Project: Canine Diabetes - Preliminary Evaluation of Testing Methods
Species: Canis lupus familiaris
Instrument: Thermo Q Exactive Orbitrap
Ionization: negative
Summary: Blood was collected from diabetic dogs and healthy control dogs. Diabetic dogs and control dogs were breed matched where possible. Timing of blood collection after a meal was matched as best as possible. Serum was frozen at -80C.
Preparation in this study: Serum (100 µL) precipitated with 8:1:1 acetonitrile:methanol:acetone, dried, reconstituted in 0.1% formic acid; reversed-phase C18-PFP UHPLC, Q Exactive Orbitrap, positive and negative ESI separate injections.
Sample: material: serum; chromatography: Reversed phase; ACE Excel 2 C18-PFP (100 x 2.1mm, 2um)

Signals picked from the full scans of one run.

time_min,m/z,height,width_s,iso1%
0.71,168.078,1.6e6,1,-
0.71,500.635,1.5e6,1,-
0.71,558.594,1.4e6,3,-
0.71,796.420,9.5e5,3,-
0.71,564.584,9.0e5,3,-
0.71,131.046,8.8e5,2,-
0.71,794.423,8.5e5,3,-
0.71,792.426,8.3e5,3,-
0.71,125.011,8.0e5,2,16
0.71,152.884,1.6e7,3,-
0.71,150.887,1.5e7,3,-
0.71,208.845,7.3e6,3,-
0.71,154.881,4.8e6,3,-
0.71,328.757,4.3e6,3,-
0.71,384.718,3.0e6,1,-
0.71,324.762,2.8e6,1,-
0.71,386.715,2.7e6,1,-
0.71,502.632,2.3e6,1,-
0.71,444.674,2.1e6,1,-
0.71,330.753,1.9e6,3,-
0.71,562.588,1.8e6,3,-
0.71,442.677,1.7e6,1,-
0.71,388.712,1.4e6,1,-
0.71,446.670,1.4e6,1,-
0.71,382.721,1.2e6,1,-
0.71,212.021,8.9e5,1,-
0.71,506.626,8.6e5,1,-
0.71,440.679,8.3e5,1,-
0.71,274.792,7.0e5,3,-
0.71,678.505,7.0e5,1,-
0.71,342.733,6.9e5,3,-
0.71,210.842,9.1e6,3,-
0.71,326.759,5.4e6,3,-
0.72,203.021,3.0e6,2,-
0.72,325.126,1.5e6,3,-
0.72,357.839,1.4e6,1,-
0.72,355.842,1.1e6,1,-
0.72,415.797,8.6e5,1,-
0.72,359.835,8.1e5,1,-
0.72,205.018,7.9e5,2,-
0.72,436.852,7.2e5,1,-
0.72,124.007,3.6e7,2,-
0.72,181.966,9.9e6,1,-
0.72,183.963,3.7e6,1,-
0.72,239.925,2.5e6,1,-
0.72,241.921,1.9e6,1,-
0.72,297.883,1.5e6,1,-
0.72,299.880,1.4e6,1,-
0.72,262.976,1.3e6,1,-
0.72,173.009,1.1e6,3,-
0.72,173.105,1.1e6,2,-
0.72,209.081,9.9e5,2,-
0.72,320.934,8.7e5,1,-
0.72,283.001,7.7e5,1,-
0.72,338.964,7.1e5,1,-
0.72,318.937,7.0e5,1,-
0.72,213.018,2.1e7,3,5
0.72,145.062,1.9e7,3,7
0.72,177.040,1.0e7,3,-
0.72,159.030,5.2e6,4,3
0.72,175.025,5.0e6,3,-
0.72,117.019,2.3e6,5,-
0.72,281.004,2.0e6,3,-
0.72,304.070,1.7e6,2,-
0.72,393.081,1.6e6,2,-
0.72,176.033,1.6e6,4,-
0.72,126.003,1.5e6,2,-
0.72,108.902,1.5e6,4,-
0.72,231.027,1.4e6,2,-
0.72,229.012,1.4e6,2,-
0.72,115.004,1.2e6,3,-
0.72,357.103,1.2e6,1,-
0.72,189.004,1.0e6,3,-
0.72,147.030,1.0e6,4,-
0.72,157.014,7.7e5,3,-
0.72,271.004,7.0e5,1,-
0.73,87.008,1.8e6,4,-
0.73,283.058,1.6e6,1,-
0.73,99.008,8.8e5,3,-
0.73,215.362,8.5e5,2,-
0.73,127.004,6.9e5,2,-
0.73,215.033,1.5e9,3,7
0.73,225.099,8.9e6,2,11
0.73,181.038,1.1e6,2,-
0.73,141.019,7.0e5,3,-
0.73,130.999,7.0e5,2,-
0.73,193.035,9.6e6,4,6
0.73,178.049,4.7e6,3,-
0.73,155.012,2.4e6,3,-
0.73,207.015,1.2e6,2,-
0.73,157.009,1.0e6,2,-
0.73,357.060,7.2e5,2,-
0.74,367.105,2.8e7,3,15
0.74,197.022,9.9e6,3,6
0.74,366.109,6.7e6,3,-
0.74,78.918,2.1e6,2,-
0.74,161.009,1.4e6,2,-
0.74,219.014,7.1e5,3,-
0.74,80.974,1.2e7,5,-
0.74,103.003,2.2e6,4,-
